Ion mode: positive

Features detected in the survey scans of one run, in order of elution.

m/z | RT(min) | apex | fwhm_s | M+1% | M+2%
914.290 | 3.77 | 3.5e4 | 2 | - | -
914.489 | 3.77 | 2.4e4 | 3 | - | -
761.583 | 3.77 | 1.9e4 | 3 | 50 | -
914.698 | 3.77 | 1.4e4 | 2 | - | -
773.167 | 3.77 | 1.3e4 | 2 | - | -
773.416 | 3.77 | 1.3e4 | 2 | - | -
913.687 | 3.77 | 1.2e4 | 3 | - | -
768.069 | 3.77 | 8.5e3 | 3 | 119 | -
853.260 | 3.77 | 7.5e3 | 2 | - | -
946.502 | 3.77 | 7.3e3 | 2 | - | -
921.881 | 3.77 | 7.2e3 | 3 | - | -
789.087 | 3.77 | 6.7e3 | 2 | - | -
946.702 | 3.77 | 6.0e3 | 2 | - | -
761.749 | 3.78 | 3.6e4 | 2 | 113 | -
913.894 | 3.78 | 3.0e4 | 2 | 25 | -
762.247 | 3.78 | 2.9e4 | 2 | - | -
914.499 | 3.78 | 2.3e4 | 3 | - | -
861.754 | 3.78 | 1.1e4 | 2 | 124 | -
768.241 | 3.78 | 1.0e4 | 2 | 74 | -
646.822 | 3.78 | 9.8e3 | 3 | 52 | -
788.922 | 3.78 | 8.7e3 | 2 | - | -
232.927 | 3.78 | 7.2e3 | 22 | - | -
921.682 | 3.78 | 7.2e3 | 2 | - | -
990.020 | 3.78 | 7.1e3 | 2 | 76 | -
646.569 | 3.78 | 7.1e3 | 2 | 111 | -
236.999 | 3.78 | 6.6e3 | 27 | - | -
921.477 | 3.78 | 6.0e3 | 2 | - | -
929.160 | 3.78 | 1.3e4 | 2 | 158 | -
706.859 | 3.79 | 9.8e3 | 2 | - | -
697.374 | 3.79 | 7.9e3 | 2 | 62 | -
707.106 | 3.79 | 7.7e3 | 2 | - | -
565.691 | 3.79 | 5.9e3 | 2 | - | -
385.146 | 3.79 | 2.7e4 | 2 | 15 | -
272.933 | 3.80 | 8.1e3 | 12 | - | -
461.146 | 3.81 | 1.2e4 | 2 | - | -
758.568 | 3.82 | 2.1e4 | 24 | - | -
255.945 | 3.82 | 1.2e4 | 3 | - | -
844.459 | 3.82 | 1.1e4 | 2 | - | -
844.045 | 3.82 | 9.9e3 | 2 | - | -
844.244 | 3.83 | 1.3e4 | 2 | - | -
872.224 | 3.83 | 1.0e4 | 2 | - | -
871.971 | 3.83 | 9.9e3 | 2 | 90 | -
844.649 | 3.83 | 7.5e3 | 3 | - | -
784.587 | 3.84 | 8.2e3 | 3 | - | -
886.471 | 3.84 | 7.6e3 | 2 | 150 | -
893.247 | 3.84 | 6.2e3 | 6 | - | -
807.850 | 3.84 | 7.1e3 | 3 | - | -
892.991 | 3.84 | 5.7e3 | 2 | - | -
785.046 | 3.85 | 1.0e4 | 3 | 147 | -
807.441 | 3.85 | 7.9e3 | 3 | - | -
819.200 | 3.85 | 7.1e3 | 2 | - | -
819.449 | 3.85 | 6.9e3 | 2 | - | -
742.654 | 3.85 | 1.0e4 | 2 | - | -
786.594 | 3.85 | 7.9e3 | 12 | - | -
742.400 | 3.85 | 7.5e3 | 2 | 119 | -
780.549 | 3.85 | 7.1e3 | 19 | 55 | -
361.201 | 3.86 | 1.4e4 | 2 | 23 | -
622.945 | 3.86 | 9.6e3 | 3 | - | -
622.748 | 3.86 | 9.0e3 | 1 | - | -
867.073 | 3.86 | 6.5e3 | 2 | - | -
866.670 | 3.86 | 6.4e3 | 2 | - | -
778.423 | 3.86 | 7.7e3 | 3 | - | -
866.867 | 3.86 | 7.3e3 | 3 | - | -
255.942 | 3.87 | 1.2e4 | 4 | - | -
759.570 | 3.87 | 9.2e3 | 25 | - | -
784.580 | 3.88 | 9.1e3 | 24 | 46 | -
398.764 | 3.89 | 7.5e3 | 8 | - | -
805.756 | 3.89 | 7.4e3 | 2 | - | -
255.945 | 3.90 | 1.1e4 | 4 | - | -
852.792 | 3.90 | 8.7e3 | 2 | 148 | -
760.583 | 3.90 | 3.0e4 | 24 | - | -
478.328 | 3.90 | 5.6e3 | 27 | - | -
786.596 | 3.91 | 1.3e4 | 12 | - | -
208.943 | 3.91 | 5.7e3 | 81 | - | -
399.770 | 3.91 | 9.5e3 | 26 | - | -
908.990 | 3.93 | 6.3e3 | 2 | - | -
236.999 | 3.93 | 6.2e3 | 2 | - | -
818.942 | 3.93 | 5.7e3 | 2 | - | -
908.745 | 3.94 | 6.0e3 | 3 | - | -
787.602 | 3.94 | 5.6e3 | 20 | - | -
782.563 | 3.95 | 1.1e4 | 23 | - | -
785.583 | 3.97 | 7.4e3 | 3 | - | -
255.945 | 3.99 | 1.1e4 | 7 | - | -
727.178 | 4.00 | 8.7e3 | 3 | - | -
808.584 | 4.00 | 5.9e3 | 10 | - | -
715.044 | 4.00 | 5.9e3 | 2 | - | -
786.599 | 4.01 | 1.2e4 | 11 | - | -
241.977 | 4.01 | 2.7e4 | 2 | - | -
316.051 | 4.01 | 1.6e4 | 1 | - | -
188.917 | 4.01 | 1.4e4 | 2 | - | -
231.907 | 4.01 | 9.1e3 | 11 | - | -
273.951 | 4.01 | 7.6e3 | 7 | - | -
236.999 | 4.03 | 6.9e3 | 20 | - | -
554.247 | 4.07 | 8.5e3 | 3 | 31 | -
462.267 | 4.08 | 8.9e3 | 3 | 32 | -
831.955 | 4.09 | 6.4e3 | 2 | 70 | -
836.078 | 4.09 | 6.4e3 | 3 | - | -
743.072 | 4.09 | 6.0e3 | 4 | 75 | -
835.944 | 4.09 | 8.8e3 | 6 | - | -
835.820 | 4.10 | 6.8e3 | 4 | 55 | -
